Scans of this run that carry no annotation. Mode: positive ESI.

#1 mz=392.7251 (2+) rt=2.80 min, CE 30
m/z = 84.044, 86.096, 102.055, 112.087, 115.086, 143.118, 175.119, 328.204, 328.704, 329.193, 354.196, 383.719, 384.218, 392.725, 468.268, 495.269, 628.343, 638.373
Rel. Int. = 0.13, 0.41, 0.20, 0.13, 0.07, 0.07, 0.17, 0.38, 0.10, 0.35, 0.07, 0.27, 0.16, 1.00, 0.21, 0.10, 0.09, 0.14

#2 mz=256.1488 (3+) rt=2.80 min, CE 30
m/z = 84.044, 86.096, 112.087, 115.087, 141.066, 143.118, 175.119, 185.103, 234.637, 243.151, 243.652, 253.166, 272.173, 299.693, 328.203, 328.704, 329.194, 468.270
Rel. Int. = 0.98, 1.00, 0.31, 0.07, 0.08, 0.21, 0.25, 0.19, 0.08, 0.38, 0.10, 0.07, 0.11, 0.15, 0.36, 0.08, 0.32, 0.11

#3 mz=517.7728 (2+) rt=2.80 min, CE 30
m/z = 115.086, 127.087, 129.102, 147.113, 155.081, 226.154, 244.165, 268.140, 301.187, 517.772, 566.269, 639.347, 706.363, 707.365, 734.354, 763.384, 791.380, 792.381
Rel. Int. = 0.09, 0.16, 0.28, 0.11, 0.14, 0.10, 0.31, 0.09, 0.27, 1.00, 0.29, 0.16, 0.30, 0.08, 0.14, 0.17, 0.38, 0.11

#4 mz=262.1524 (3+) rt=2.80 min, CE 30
m/z = 84.044, 86.096, 112.087, 143.118, 157.133, 175.119, 185.103, 234.637, 243.151, 243.651, 244.165, 272.172, 299.693, 328.204, 328.705, 329.194, 341.218, 468.269
Rel. Int. = 1.00, 0.98, 0.25, 0.22, 0.17, 0.25, 0.16, 0.09, 0.44, 0.13, 0.12, 0.12, 0.22, 0.48, 0.19, 0.32, 0.10, 0.15

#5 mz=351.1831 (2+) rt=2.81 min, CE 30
m/z = 86.060, 86.096, 120.081, 130.050, 143.118, 147.076, 171.113, 177.102, 232.141, 266.130, 266.630, 267.134, 361.183, 418.204, 419.207, 514.226, 531.252, 532.254
Rel. Int. = 0.80, 0.57, 0.09, 0.24, 1.00, 0.52, 0.11, 0.27, 0.08, 0.97, 0.20, 0.29, 0.11, 0.70, 0.11, 0.14, 0.71, 0.15

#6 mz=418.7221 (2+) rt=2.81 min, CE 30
m/z = 127.087, 141.102, 155.082, 187.108, 208.108, 226.118, 255.145, 283.140, 329.193, 458.238, 554.305, 555.293, 611.325, 612.316, 613.313, 682.363, 683.352, 684.351
Rel. Int. = 1.00, 0.11, 0.85, 0.11, 0.15, 0.17, 0.13, 0.11, 0.27, 0.15, 0.24, 0.25, 0.40, 0.38, 0.09, 0.41, 0.51, 0.13

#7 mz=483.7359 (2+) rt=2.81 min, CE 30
m/z = 127.087, 155.081, 171.076, 187.108, 315.178, 343.172, 357.177, 381.681, 454.229, 485.246, 495.230, 513.242, 514.244, 610.295, 752.368, 753.372, 780.363, 781.367
Rel. Int. = 0.10, 0.09, 0.10, 1.00, 0.14, 0.26, 0.21, 0.14, 0.22, 0.11, 0.13, 0.92, 0.18, 0.15, 0.42, 0.15, 0.65, 0.21

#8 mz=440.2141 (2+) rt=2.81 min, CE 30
m/z = 110.071, 127.087, 143.118, 171.113, 199.107, 217.118, 267.109, 304.637, 346.155, 355.161, 356.145, 396.151, 424.146, 465.209, 493.204, 612.260, 667.354, 709.315
Rel. Int. = 0.48, 0.21, 1.00, 0.46, 0.20, 0.98, 0.31, 0.21, 0.22, 0.52, 0.28, 0.27, 0.29, 0.46, 0.66, 0.22, 0.17, 0.25

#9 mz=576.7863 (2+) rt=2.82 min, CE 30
m/z = 127.086, 198.123, 226.119, 242.113, 244.165, 259.140, 283.140, 414.235, 415.239, 496.246, 504.758, 505.258, 542.293, 726.378, 727.382, 783.399, 784.402, 894.430
Rel. Int. = 0.13, 0.11, 0.51, 0.12, 0.17, 0.20, 0.13, 1.00, 0.15, 0.13, 0.14, 0.13, 0.13, 0.57, 0.15, 0.95, 0.26, 0.22

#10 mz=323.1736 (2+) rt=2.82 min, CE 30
m/z = 70.065, 86.060, 86.096, 143.081, 143.118, 144.122, 171.076, 171.113, 175.119, 237.619, 238.120, 300.117, 304.161, 361.183, 362.186, 457.205, 474.231, 475.233
Rel. Int. = 0.08, 0.60, 0.60, 0.06, 1.00, 0.07, 0.08, 0.11, 0.24, 0.69, 0.17, 0.06, 0.06, 0.41, 0.06, 0.11, 0.55, 0.14

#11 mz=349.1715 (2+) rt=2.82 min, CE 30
m/z = 84.044, 86.060, 86.097, 90.055, 101.071, 115.087, 127.087, 147.076, 155.081, 171.076, 226.119, 268.130, 285.156, 325.150, 355.162, 422.203, 436.184, 439.230
Rel. Int. = 0.41, 0.13, 0.15, 0.84, 0.30, 0.09, 1.00, 0.69, 0.65, 0.15, 0.17, 0.16, 0.08, 0.40, 0.13, 0.13, 0.10, 0.11

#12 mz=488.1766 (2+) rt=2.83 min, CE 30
m/z = 102.055, 120.081, 129.066, 129.102, 130.050, 147.076, 165.102, 240.098, 241.082, 257.125, 258.108, 259.108, 270.114, 276.135, 328.123, 345.155, 439.149, 474.197
Rel. Int. = 0.27, 0.52, 0.18, 0.12, 1.00, 0.85, 0.18, 0.18, 0.45, 0.13, 0.18, 0.17, 0.13, 0.28, 0.16, 0.25, 0.12, 0.14

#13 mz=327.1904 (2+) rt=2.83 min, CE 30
m/z = 70.065, 72.081, 86.096, 127.087, 129.102, 141.102, 155.082, 157.097, 249.145, 249.646, 255.145, 312.167, 329.193, 400.230, 401.233, 497.283, 554.304, 555.308
Rel. Int. = 0.81, 1.00, 0.14, 0.20, 0.12, 0.15, 0.11, 0.09, 0.45, 0.12, 0.08, 0.09, 0.32, 0.70, 0.12, 0.22, 0.51, 0.14

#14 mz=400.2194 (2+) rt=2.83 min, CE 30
m/z = 86.060, 86.096, 101.071, 127.087, 129.102, 130.050, 147.076, 155.081, 169.134, 197.129, 226.155, 236.140, 244.128, 254.150, 311.172, 343.198, 400.224, 431.225
Rel. Int. = 0.04, 0.08, 0.05, 0.39, 0.07, 0.04, 0.05, 1.00, 0.06, 0.05, 0.22, 0.04, 0.06, 0.25, 0.08, 0.05, 0.16, 0.08

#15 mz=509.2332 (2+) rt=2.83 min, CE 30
m/z = 127.050, 173.056, 183.113, 201.123, 240.133, 258.145, 294.640, 345.189, 442.204, 471.230, 489.241, 586.257, 588.273, 589.277, 675.306, 714.316, 732.327, 733.329
Rel. Int. = 0.07, 0.28, 0.09, 0.19, 0.09, 0.38, 0.08, 0.08, 0.12, 0.08, 0.17, 0.30, 0.48, 0.11, 0.14, 0.12, 1.00, 0.30

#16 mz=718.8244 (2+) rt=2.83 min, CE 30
m/z = 169.097, 171.076, 244.129, 414.198, 448.199, 511.251, 533.233, 628.271, 654.793, 681.320, 728.332, 756.328, 798.339, 895.393, 926.396, 1065.457, 1193.516, 1195.530
Rel. Int. = 0.25, 0.29, 0.77, 0.53, 0.40, 1.00, 0.35, 0.49, 0.28, 0.42, 0.24, 0.50, 0.46, 0.28, 0.47, 0.35, 0.35, 0.25

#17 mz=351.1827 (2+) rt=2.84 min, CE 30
m/z = 86.060, 86.096, 87.063, 87.100, 143.118, 144.121, 171.112, 232.139, 266.129, 266.631, 267.132, 362.185, 418.205, 419.208, 515.231, 531.253, 532.255, 533.256
Rel. Int. = 1.00, 0.66, 0.12, 0.11, 1.00, 0.31, 0.10, 0.08, 0.35, 0.81, 0.20, 0.08, 0.44, 0.51, 0.15, 0.27, 0.71, 0.13

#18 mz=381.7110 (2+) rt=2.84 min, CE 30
m/z = 84.081, 86.096, 101.071, 110.071, 119.049, 129.102, 136.076, 137.080, 147.044, 156.077, 181.097, 215.139, 239.150, 240.133, 244.165, 297.144, 343.234, 582.329
Rel. Int. = 0.07, 0.08, 0.04, 0.04, 0.04, 0.35, 1.00, 0.06, 0.09, 0.05, 0.16, 0.22, 0.15, 0.10, 0.05, 0.07, 0.04, 0.04

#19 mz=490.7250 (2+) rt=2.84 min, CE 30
m/z = 109.029, 126.055, 127.087, 129.102, 138.055, 144.065, 147.113, 150.055, 168.065, 186.076, 204.086, 210.076, 261.155, 327.166, 401.205, 418.230, 419.234, 532.272
Rel. Int. = 0.09, 0.72, 0.13, 0.19, 0.82, 0.21, 0.11, 0.13, 0.42, 0.16, 0.38, 0.15, 0.12, 0.18, 0.16, 1.00, 0.17, 0.21

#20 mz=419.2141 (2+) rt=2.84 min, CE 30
m/z = 115.087, 127.087, 155.081, 175.119, 226.119, 277.656, 329.193, 440.225, 457.250, 458.237, 554.305, 555.290, 611.325, 612.311, 613.312, 682.365, 683.347, 684.352
Rel. Int. = 0.16, 1.00, 0.87, 0.14, 0.27, 0.11, 0.58, 0.13, 0.13, 0.11, 0.18, 0.31, 0.15, 0.53, 0.14, 0.14, 0.66, 0.18

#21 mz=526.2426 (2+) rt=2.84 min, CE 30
m/z = 127.087, 129.102, 138.055, 155.081, 189.087, 286.140, 298.642, 329.155, 341.219, 432.204, 553.259, 596.277, 694.363, 766.348, 767.354, 768.368, 825.397, 896.439
Rel. Int. = 0.42, 0.16, 0.10, 0.33, 0.29, 0.46, 0.16, 0.14, 0.19, 0.12, 0.11, 0.10, 0.16, 1.00, 0.35, 0.13, 0.12, 0.15

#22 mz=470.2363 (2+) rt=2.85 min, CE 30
m/z = 101.071, 127.086, 147.076, 155.082, 171.077, 173.092, 197.104, 214.130, 226.119, 244.130, 260.124, 361.683, 597.310, 625.306, 626.309, 765.399, 766.401, 793.395
Rel. Int. = 0.21, 0.42, 0.81, 0.59, 0.30, 0.64, 0.39, 0.26, 0.22, 0.40, 0.32, 0.35, 0.25, 1.00, 0.25, 0.66, 0.20, 0.23

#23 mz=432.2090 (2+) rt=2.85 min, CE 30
m/z = 110.071, 129.102, 143.118, 147.076, 171.076, 171.112, 221.128, 242.114, 249.122, 251.139, 266.129, 266.640, 269.149, 386.203, 418.205, 514.223, 531.252, 532.263
Rel. Int. = 0.11, 0.11, 0.41, 0.09, 0.11, 0.07, 0.48, 0.09, 0.08, 0.12, 0.25, 0.33, 0.28, 0.16, 0.12, 0.11, 1.00, 0.36

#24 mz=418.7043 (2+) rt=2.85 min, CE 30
m/z = 115.087, 127.087, 155.081, 175.119, 226.118, 255.146, 269.141, 272.172, 277.655, 278.150, 329.193, 440.224, 457.251, 458.240, 554.304, 555.291, 612.312, 683.348
Rel. Int. = 0.34, 0.85, 0.82, 0.23, 0.38, 0.17, 0.17, 0.22, 0.28, 0.17, 1.00, 0.25, 0.24, 0.18, 0.37, 0.35, 0.45, 0.55

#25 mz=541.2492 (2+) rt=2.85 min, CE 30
m/z = 115.087, 127.087, 155.081, 171.076, 187.071, 226.119, 268.130, 284.124, 285.156, 301.151, 368.197, 396.188, 454.196, 471.219, 593.267, 611.278, 763.335, 781.347
Rel. Int. = 0.49, 1.00, 0.70, 0.37, 0.18, 0.55, 0.21, 0.57, 0.57, 0.74, 0.18, 0.64, 0.21, 0.82, 0.32, 0.44, 0.18, 0.61

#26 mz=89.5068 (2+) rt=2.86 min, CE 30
m/z = 42.034, 44.049, 68.993, 72.044, 77.999, 78.500, 82.997, 87.004, 87.506, 89.507, 98.512, 113.964, 131.974
Rel. Int. = 0.15, 0.18, 0.07, 0.02, 1.00, 0.05, 0.09, 0.82, 0.02, 0.08, 0.05, 0.47, 0.09

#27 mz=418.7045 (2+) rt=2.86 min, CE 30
m/z = 115.087, 127.087, 155.081, 169.061, 175.119, 226.119, 269.142, 272.172, 277.656, 278.150, 329.193, 440.225, 457.252, 458.240, 554.304, 555.293, 612.311, 683.348
Rel. Int. = 0.32, 0.72, 0.65, 0.17, 0.24, 0.34, 0.21, 0.17, 0.28, 0.19, 1.00, 0.23, 0.22, 0.18, 0.33, 0.30, 0.34, 0.39

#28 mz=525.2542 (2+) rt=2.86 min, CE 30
m/z = 127.087, 129.102, 155.081, 186.124, 208.108, 226.119, 283.140, 341.218, 358.172, 583.283, 670.314, 766.350, 767.368, 768.375, 824.391, 825.392, 894.445, 895.432
Rel. Int. = 1.00, 0.24, 0.95, 0.11, 0.16, 0.24, 0.20, 0.38, 0.19, 0.32, 0.17, 0.21, 0.35, 0.12, 0.36, 0.13, 0.13, 0.28

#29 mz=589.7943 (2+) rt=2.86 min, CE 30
m/z = 127.086, 226.118, 242.113, 259.140, 283.139, 414.235, 509.252, 511.287, 517.766, 518.263, 568.308, 655.338, 752.394, 753.395, 809.414, 810.417, 920.448, 937.474
Rel. Int. = 0.10, 0.45, 0.09, 0.16, 0.13, 0.16, 0.16, 0.31, 0.17, 0.15, 0.28, 0.10, 0.56, 0.16, 1.00, 0.31, 0.24, 0.09

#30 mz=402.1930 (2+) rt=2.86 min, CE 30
m/z = 86.096, 102.055, 129.102, 130.050, 148.060, 157.097, 185.092, 217.082, 229.155, 235.092, 240.133, 258.145, 314.133, 332.144, 373.172, 444.244, 470.228, 472.240
Rel. Int. = 0.41, 0.50, 0.43, 0.43, 1.00, 0.12, 0.25, 0.16, 0.28, 0.38, 0.14, 0.16, 0.13, 0.18, 0.17, 0.26, 0.15, 0.52

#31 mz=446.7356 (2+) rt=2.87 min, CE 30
m/z = 127.087, 141.102, 143.082, 155.081, 169.097, 171.076, 226.118, 258.108, 276.119, 361.700, 497.283, 554.304, 555.307, 625.341, 626.345, 722.394, 723.398, 779.415
Rel. Int. = 0.16, 0.23, 0.23, 0.14, 0.18, 0.58, 0.15, 0.16, 1.00, 0.29, 0.28, 0.71, 0.15, 0.59, 0.13, 0.33, 0.12, 0.31

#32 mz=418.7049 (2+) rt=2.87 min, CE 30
m/z = 115.087, 127.086, 155.081, 169.061, 175.120, 198.087, 226.119, 269.142, 272.171, 277.655, 278.152, 329.193, 440.224, 457.253, 554.304, 555.297, 612.311, 683.350
Rel. Int. = 0.32, 0.51, 0.47, 0.19, 0.22, 0.17, 0.36, 0.18, 0.23, 0.32, 0.17, 1.00, 0.24, 0.24, 0.38, 0.23, 0.24, 0.26

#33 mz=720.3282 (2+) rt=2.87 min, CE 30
m/z = 171.077, 244.129, 245.132, 414.198, 448.699, 511.251, 512.253, 513.254, 534.237, 628.268, 629.270, 682.319, 757.328, 927.400, 928.397, 1067.467, 1195.525, 1310.584
Rel. Int. = 0.35, 1.00, 0.40, 0.53, 0.34, 0.73, 0.76, 0.46, 0.40, 0.36, 0.40, 0.37, 0.46, 0.41, 0.43, 0.35, 0.51, 0.35

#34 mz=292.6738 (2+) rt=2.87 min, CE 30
m/z = 70.065, 72.081, 84.081, 86.060, 86.096, 129.102, 143.118, 144.121, 147.113, 171.076, 171.113, 207.621, 208.122, 226.155, 244.165, 301.187, 414.234, 415.237
Rel. Int. = 0.22, 0.05, 0.11, 0.15, 0.68, 0.14, 1.00, 0.06, 0.09, 0.12, 0.10, 0.26, 0.05, 0.10, 0.34, 0.25, 0.39, 0.07

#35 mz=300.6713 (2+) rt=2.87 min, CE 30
m/z = 70.065, 72.081, 84.081, 86.060, 86.096, 127.087, 128.071, 129.102, 143.118, 145.097, 155.081, 171.076, 171.113, 183.149, 242.150, 260.161, 317.181, 430.229
Rel. Int. = 0.60, 0.09, 0.10, 0.12, 0.90, 0.08, 0.20, 0.12, 1.00, 0.10, 0.11, 0.22, 0.09, 0.33, 0.17, 0.23, 0.13, 0.22

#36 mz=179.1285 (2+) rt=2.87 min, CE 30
m/z = 69.070, 70.065, 71.068, 84.081, 85.084, 86.096, 99.584, 101.107, 129.102, 132.102, 147.112, 156.126, 179.129, 181.133, 226.155, 243.170, 244.167, 260.197
Rel. Int. = 0.06, 1.00, 0.04, 0.46, 0.02, 0.36, 0.04, 0.05, 0.33, 0.05, 0.07, 0.03, 0.12, 0.02, 0.05, 0.07, 0.03, 0.11

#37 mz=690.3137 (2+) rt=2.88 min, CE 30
m/z = 171.076, 187.108, 357.177, 448.199, 454.230, 455.230, 533.234, 624.299, 626.284, 628.269, 728.334, 756.327, 798.337, 895.389, 926.396, 1065.457, 1193.523, 1251.564
Rel. Int. = 0.22, 1.00, 0.46, 0.39, 0.74, 0.14, 0.21, 0.31, 0.22, 0.39, 0.19, 0.33, 0.45, 0.21, 0.40, 0.24, 0.22, 0.20

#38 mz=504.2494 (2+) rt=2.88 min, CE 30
m/z = 127.087, 129.102, 155.082, 171.076, 197.103, 214.130, 217.118, 241.129, 260.124, 289.656, 326.163, 357.177, 374.690, 481.252, 623.327, 624.306, 651.321, 652.325
Rel. Int. = 0.12, 0.11, 0.12, 0.21, 0.37, 0.22, 0.15, 0.17, 0.31, 0.19, 0.13, 0.39, 0.22, 0.12, 0.38, 0.27, 1.00, 0.28

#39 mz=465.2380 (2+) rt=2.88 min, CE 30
m/z = 101.071, 129.066, 129.102, 143.118, 155.081, 171.076, 186.124, 197.128, 200.103, 228.098, 229.130, 243.145, 257.124, 280.637, 342.214, 356.193, 560.267, 561.271
Rel. Int. = 0.23, 0.33, 0.50, 0.14, 0.20, 0.16, 0.32, 0.22, 0.19, 0.17, 0.20, 0.15, 0.51, 0.19, 0.20, 0.46, 1.00, 0.18

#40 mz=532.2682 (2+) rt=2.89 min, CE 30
m/z = 127.050, 143.081, 171.076, 172.071, 268.093, 325.115, 361.701, 362.202, 446.736, 497.283, 554.305, 555.307, 625.342, 722.394, 723.396, 779.416, 780.417, 892.464
Rel. Int. = 0.24, 0.25, 0.56, 0.29, 0.22, 0.19, 0.95, 0.24, 0.59, 0.49, 1.00, 0.20, 0.55, 0.93, 0.27, 0.69, 0.20, 0.41

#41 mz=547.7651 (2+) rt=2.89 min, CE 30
m/z = 141.102, 147.076, 169.097, 305.651, 315.170, 343.172, 390.686, 485.239, 495.231, 513.242, 582.289, 610.293, 752.369, 753.372, 780.363, 781.365, 920.457, 948.450
Rel. Int. = 0.09, 0.21, 0.15, 0.15, 0.21, 0.30, 0.16, 0.15, 0.09, 0.38, 0.20, 0.11, 0.22, 0.09, 1.00, 0.29, 0.18, 0.10

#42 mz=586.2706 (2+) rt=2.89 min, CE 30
m/z = 127.087, 155.081, 187.108, 188.111, 226.118, 244.129, 415.239, 602.251, 760.323, 761.321, 900.416, 901.421, 928.412, 929.416, 957.438, 958.442, 985.434, 986.435
Rel. Int. = 0.24, 0.32, 1.00, 0.08, 0.06, 0.32, 0.06, 0.05, 0.20, 0.04, 0.38, 0.12, 0.22, 0.07, 0.22, 0.09, 0.46, 0.16

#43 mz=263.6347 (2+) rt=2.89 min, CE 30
m/z = 84.044, 86.096, 90.055, 102.055, 110.071, 141.066, 143.118, 166.061, 169.061, 199.113, 209.103, 227.114, 228.117, 251.150, 290.161, 308.172, 340.198, 397.219
Rel. Int. = 1.00, 0.29, 0.06, 0.07, 0.46, 0.09, 0.05, 0.05, 0.06, 0.05, 0.07, 0.47, 0.05, 0.07, 0.06, 0.10, 0.07, 0.12

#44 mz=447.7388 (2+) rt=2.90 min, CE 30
m/z = 127.086, 141.102, 143.081, 155.081, 169.097, 171.076, 172.079, 276.119, 277.122, 362.202, 497.283, 498.286, 554.305, 555.307, 625.340, 626.344, 723.396, 780.419
Rel. Int. = 0.29, 0.42, 0.49, 0.28, 0.30, 0.82, 0.26, 0.52, 0.74, 0.43, 0.39, 0.42, 0.76, 1.00, 0.49, 0.90, 0.43, 0.53

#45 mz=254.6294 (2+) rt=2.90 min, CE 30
m/z = 84.044, 85.048, 86.096, 90.055, 96.044, 110.071, 141.066, 143.118, 166.061, 169.061, 209.103, 227.114, 228.117, 251.150, 290.161, 308.172, 340.198, 397.219
Rel. Int. = 1.00, 0.03, 0.26, 0.05, 0.04, 0.54, 0.07, 0.05, 0.05, 0.04, 0.07, 0.40, 0.04, 0.06, 0.06, 0.07, 0.05, 0.05

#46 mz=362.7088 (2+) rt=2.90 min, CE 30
m/z = 127.087, 143.118, 144.121, 155.081, 171.113, 249.145, 249.646, 255.145, 277.655, 312.167, 329.193, 332.182, 400.230, 401.233, 497.283, 537.279, 554.304, 555.307
Rel. Int. = 0.24, 1.00, 0.06, 0.15, 0.25, 0.29, 0.06, 0.09, 0.04, 0.09, 0.19, 0.08, 0.41, 0.06, 0.16, 0.10, 0.97, 0.22

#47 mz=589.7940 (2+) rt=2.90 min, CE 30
m/z = 127.087, 155.081, 226.119, 259.141, 414.235, 511.288, 512.289, 518.260, 518.760, 568.310, 569.310, 752.393, 753.398, 809.415, 810.418, 811.417, 921.447, 938.462
Rel. Int. = 0.24, 0.22, 0.42, 0.21, 0.20, 0.37, 0.20, 0.60, 0.29, 0.33, 0.20, 0.76, 0.65, 0.80, 1.00, 0.24, 0.24, 0.31

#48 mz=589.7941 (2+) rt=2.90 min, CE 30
m/z = 127.086, 155.082, 226.119, 242.114, 259.140, 414.237, 509.250, 511.287, 518.261, 568.309, 655.339, 752.395, 753.397, 809.414, 810.419, 920.445, 921.451, 938.464
Rel. Int. = 0.12, 0.11, 0.42, 0.12, 0.18, 0.12, 0.16, 0.31, 0.32, 0.31, 0.13, 0.66, 0.23, 1.00, 0.37, 0.22, 0.12, 0.13

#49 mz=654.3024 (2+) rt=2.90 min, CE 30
m/z = 141.066, 155.082, 169.061, 171.076, 186.087, 260.124, 357.177, 391.184, 514.238, 624.300, 766.350, 781.360, 923.434, 951.429, 952.429, 1007.490, 1122.516, 1123.521
Rel. Int. = 0.16, 0.20, 0.34, 0.28, 0.33, 0.59, 1.00, 0.16, 0.28, 0.39, 0.25, 0.17, 0.33, 0.97, 0.41, 0.23, 0.90, 0.37

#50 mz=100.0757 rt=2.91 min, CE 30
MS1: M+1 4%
m/z = 100.039, 100.076
Rel. Int. = 0.01, 1.00

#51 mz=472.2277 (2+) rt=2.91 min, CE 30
m/z = 101.071, 127.087, 129.066, 129.102, 145.061, 155.082, 173.056, 186.124, 199.071, 244.093, 283.176, 286.656, 302.154, 398.203, 475.251, 554.293, 572.304, 573.307
Rel. Int. = 0.70, 0.19, 0.51, 0.69, 0.24, 0.32, 0.52, 0.35, 0.21, 0.24, 0.66, 0.27, 0.18, 0.28, 0.18, 0.20, 1.00, 0.34

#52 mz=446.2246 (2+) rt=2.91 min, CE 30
m/z = 127.087, 141.102, 143.082, 155.081, 169.097, 171.076, 226.119, 276.119, 277.122, 361.699, 497.282, 554.304, 555.306, 625.341, 626.344, 722.394, 779.415, 780.411
Rel. Int. = 0.20, 0.30, 0.35, 0.27, 0.25, 0.60, 0.18, 0.35, 0.33, 0.29, 0.41, 1.00, 0.28, 0.78, 0.27, 0.33, 0.39, 0.16

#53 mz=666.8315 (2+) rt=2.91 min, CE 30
m/z = 155.081, 224.103, 226.119, 242.114, 414.235, 511.287, 517.766, 568.309, 752.393, 753.399, 809.415, 810.417, 920.446, 1034.525, 1035.528, 1091.545, 1178.581, 1179.578
Rel. Int. = 0.39, 0.17, 0.18, 0.16, 0.18, 0.38, 0.18, 0.28, 0.53, 0.16, 1.00, 0.29, 0.19, 0.37, 0.16, 0.20, 0.33, 0.17

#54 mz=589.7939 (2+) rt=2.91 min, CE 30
m/z = 127.087, 155.082, 226.119, 242.114, 259.140, 284.124, 414.236, 511.287, 518.259, 518.760, 568.309, 655.340, 752.395, 753.397, 809.415, 810.416, 920.449, 938.463
Rel. Int. = 0.16, 0.16, 0.32, 0.15, 0.14, 0.14, 0.15, 0.33, 0.35, 0.14, 0.31, 0.14, 0.68, 0.24, 1.00, 0.44, 0.22, 0.21

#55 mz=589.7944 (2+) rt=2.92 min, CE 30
m/z = 127.086, 155.081, 226.119, 227.101, 242.113, 284.123, 509.250, 511.289, 518.260, 518.761, 568.308, 655.339, 752.393, 753.397, 809.415, 810.417, 920.445, 938.459
Rel. Int. = 0.16, 0.16, 0.27, 0.15, 0.15, 0.14, 0.17, 0.29, 0.33, 0.13, 0.29, 0.14, 0.68, 0.26, 1.00, 0.37, 0.19, 0.22

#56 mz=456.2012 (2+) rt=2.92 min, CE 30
m/z = 127.087, 155.081, 171.076, 187.108, 189.087, 244.129, 268.129, 286.139, 339.165, 343.160, 367.159, 408.189, 456.201, 472.185, 505.241, 562.261, 569.237, 626.261
Rel. Int. = 1.00, 0.94, 0.27, 0.78, 0.90, 0.42, 0.16, 0.86, 0.11, 0.12, 0.10, 0.11, 0.13, 0.09, 0.17, 0.17, 0.15, 0.34

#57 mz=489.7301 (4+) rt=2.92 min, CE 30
m/z = 171.077, 214.131, 329.193, 380.197, 412.231, 426.209, 476.228, 582.341, 585.269, 598.260, 599.264, 599.768, 670.302, 670.803, 684.300, 684.802, 726.843, 727.345
Rel. Int. = 0.25, 0.34, 0.88, 0.29, 0.85, 0.91, 0.66, 0.30, 0.47, 0.39, 0.76, 0.50, 0.52, 0.29, 1.00, 0.67, 0.31, 0.28

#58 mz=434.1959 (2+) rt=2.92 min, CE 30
m/z = 102.055, 124.039, 127.086, 141.066, 155.081, 159.076, 171.076, 187.071, 244.129, 268.129, 301.151, 414.198, 438.198, 439.200, 511.251, 512.257, 624.261, 681.320
Rel. Int. = 0.18, 0.07, 0.12, 0.39, 0.15, 0.53, 0.27, 0.26, 0.24, 0.19, 0.10, 0.21, 1.00, 0.18, 0.40, 0.09, 0.10, 0.07

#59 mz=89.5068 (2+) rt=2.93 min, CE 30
m/z = 42.034, 44.049, 68.994, 77.999, 78.500, 82.997, 87.004, 87.505, 89.506, 98.512, 113.964, 131.974
Rel. Int. = 0.13, 0.25, 0.07, 1.00, 0.04, 0.09, 0.82, 0.03, 0.09, 0.08, 0.40, 0.07

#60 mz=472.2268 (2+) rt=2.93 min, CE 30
m/z = 101.071, 127.086, 129.066, 129.102, 145.061, 155.082, 173.056, 186.124, 199.071, 244.093, 283.176, 286.655, 398.204, 418.229, 475.251, 554.295, 572.303, 573.308
Rel. Int. = 0.63, 0.20, 0.44, 0.66, 0.18, 0.30, 0.41, 0.24, 0.17, 0.28, 0.48, 0.34, 0.23, 0.14, 0.19, 0.17, 1.00, 0.24

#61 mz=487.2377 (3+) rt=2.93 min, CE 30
m/z = 171.076, 195.088, 242.113, 249.145, 288.155, 313.188, 317.145, 400.231, 495.196, 497.283, 554.305, 555.309, 566.230, 653.373, 736.305, 781.434, 807.341, 894.479
Rel. Int. = 0.51, 0.15, 0.49, 0.23, 0.20, 0.22, 0.85, 0.22, 0.34, 0.48, 1.00, 0.25, 0.41, 0.31, 0.18, 0.27, 0.22, 0.24

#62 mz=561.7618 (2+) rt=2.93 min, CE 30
m/z = 155.082, 171.076, 260.124, 268.129, 298.643, 329.156, 347.168, 357.177, 383.678, 432.204, 499.224, 596.277, 624.300, 651.320, 694.360, 738.354, 766.348, 767.351
Rel. Int. = 0.08, 0.16, 0.34, 0.09, 0.19, 0.23, 0.08, 0.49, 0.13, 0.12, 0.12, 0.12, 0.16, 0.08, 0.08, 0.16, 1.00, 0.32

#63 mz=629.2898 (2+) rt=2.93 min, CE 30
m/z = 143.118, 155.081, 169.134, 197.128, 226.155, 254.150, 266.114, 272.160, 329.182, 337.187, 358.135, 365.183, 422.198, 536.250, 554.256, 586.284, 629.292, 843.382
Rel. Int. = 0.21, 0.33, 0.32, 0.32, 0.16, 0.36, 0.16, 1.00, 0.48, 0.44, 0.16, 0.14, 0.17, 0.13, 0.14, 0.30, 0.12, 0.36

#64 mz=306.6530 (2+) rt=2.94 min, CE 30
m/z = 70.065, 72.081, 86.060, 86.096, 127.086, 129.102, 143.082, 143.118, 159.092, 171.076, 189.087, 221.624, 272.172, 286.140, 289.118, 329.194, 425.214, 442.241
Rel. Int. = 0.59, 0.28, 0.83, 0.71, 0.17, 0.94, 0.13, 1.00, 0.40, 0.39, 0.26, 0.72, 0.16, 0.32, 0.21, 0.37, 0.13, 0.74

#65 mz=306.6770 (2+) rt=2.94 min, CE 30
m/z = 70.065, 72.081, 86.060, 86.096, 129.102, 143.118, 159.092, 171.076, 189.087, 221.624, 222.125, 272.171, 286.140, 289.118, 329.193, 425.214, 442.240, 443.243
Rel. Int. = 0.49, 0.24, 0.81, 0.69, 0.67, 1.00, 0.40, 0.32, 0.21, 0.69, 0.15, 0.19, 0.24, 0.21, 0.38, 0.13, 0.81, 0.14

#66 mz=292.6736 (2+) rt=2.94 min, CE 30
m/z = 70.065, 72.081, 84.044, 84.081, 86.060, 86.096, 127.086, 129.102, 143.118, 147.113, 155.081, 171.076, 207.621, 226.155, 244.165, 301.187, 414.234, 415.238
Rel. Int. = 0.66, 0.38, 0.15, 0.22, 0.16, 0.82, 0.15, 0.28, 1.00, 0.10, 0.13, 0.12, 0.22, 0.11, 0.35, 0.22, 0.33, 0.07

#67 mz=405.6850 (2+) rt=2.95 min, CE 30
m/z = 86.060, 86.096, 102.055, 124.039, 127.087, 141.066, 155.082, 159.076, 171.076, 187.072, 187.107, 244.129, 268.130, 357.178, 438.198, 439.202, 454.231, 455.232
Rel. Int. = 0.31, 0.17, 0.30, 0.17, 0.19, 0.68, 0.22, 0.99, 0.46, 0.41, 0.78, 0.20, 0.30, 0.30, 1.00, 0.18, 0.76, 0.13

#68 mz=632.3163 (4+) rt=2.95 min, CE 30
m/z = 268.129, 450.910, 539.949, 540.284, 627.334, 627.837, 675.859, 676.361, 676.862, 704.370, 704.871, 730.384, 752.321, 760.895, 761.394, 761.897, 908.409, 1253.656
Rel. Int. = 0.25, 0.20, 0.31, 0.25, 0.53, 0.35, 1.00, 0.63, 0.25, 0.33, 0.22, 0.28, 0.32, 0.99, 0.81, 0.29, 0.30, 0.30

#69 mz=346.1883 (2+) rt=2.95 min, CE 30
m/z = 84.081, 86.096, 87.100, 129.102, 130.086, 142.123, 147.113, 173.128, 187.144, 201.124, 215.139, 262.140, 263.144, 377.167, 378.169, 476.233, 577.282, 578.289
Rel. Int. = 0.07, 1.00, 0.06, 0.12, 0.05, 0.06, 0.12, 0.12, 0.10, 0.05, 0.04, 0.26, 0.03, 0.20, 0.04, 0.05, 0.10, 0.04

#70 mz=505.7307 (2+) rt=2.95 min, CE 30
m/z = 127.087, 129.102, 147.076, 155.081, 171.077, 189.087, 226.118, 244.129, 245.133, 336.124, 339.167, 342.176, 357.139, 454.192, 467.226, 528.239, 542.223, 639.274
Rel. Int. = 0.17, 0.09, 0.09, 0.30, 0.08, 0.12, 0.06, 1.00, 0.12, 0.11, 0.09, 0.05, 0.07, 0.15, 0.06, 0.14, 0.05, 0.18

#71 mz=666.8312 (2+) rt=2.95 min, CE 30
m/z = 155.081, 224.103, 242.113, 511.290, 512.292, 518.763, 568.311, 668.342, 752.391, 753.398, 754.400, 809.416, 810.419, 811.422, 1035.529, 1036.523, 1093.551, 1180.571
Rel. Int. = 0.71, 0.33, 0.26, 0.41, 0.35, 0.51, 0.27, 0.34, 0.41, 0.66, 0.33, 0.54, 1.00, 0.52, 0.29, 0.59, 0.32, 0.49

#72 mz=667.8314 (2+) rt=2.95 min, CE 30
m/z = 155.081, 224.102, 281.123, 414.235, 511.287, 512.287, 518.262, 568.310, 752.393, 753.395, 809.416, 810.417, 811.424, 938.461, 1035.516, 1036.527, 1092.541, 1179.571
Rel. Int. = 0.73, 0.35, 0.29, 0.28, 0.51, 0.24, 0.52, 0.34, 0.78, 0.62, 0.94, 1.00, 0.26, 0.33, 0.52, 0.24, 0.35, 0.53

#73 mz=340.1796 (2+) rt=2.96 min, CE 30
m/z = 84.044, 86.096, 110.071, 115.087, 130.050, 147.076, 155.093, 204.621, 227.102, 244.129, 249.097, 266.125, 288.109, 305.136, 323.146, 408.235, 436.230, 437.233
Rel. Int. = 0.19, 0.49, 0.99, 0.17, 0.26, 0.87, 0.21, 0.12, 0.55, 0.91, 0.20, 0.73, 0.13, 0.35, 0.88, 0.70, 1.00, 0.20

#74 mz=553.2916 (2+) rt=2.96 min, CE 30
m/z = 127.087, 129.102, 157.097, 186.087, 334.179, 382.706, 383.209, 466.241, 497.283, 667.352, 668.355, 764.404, 765.408, 821.426, 822.430, 878.446, 932.460, 949.485
Rel. Int. = 0.15, 0.67, 0.24, 0.14, 0.15, 0.58, 0.22, 0.21, 0.13, 0.70, 0.18, 0.76, 0.23, 1.00, 0.33, 0.16, 0.16, 0.13

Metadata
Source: Lacticaseibacillus casei
Mass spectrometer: Thermo Orbitrap Exploris 120
This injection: medium: MRS; dose: 1.5 mM; genotype: evolved strain; treatment: hydrogen peroxide oxidative stress; method: positive ion mode, reversed phase; material: bacterial cells; time: 2 hours
Study: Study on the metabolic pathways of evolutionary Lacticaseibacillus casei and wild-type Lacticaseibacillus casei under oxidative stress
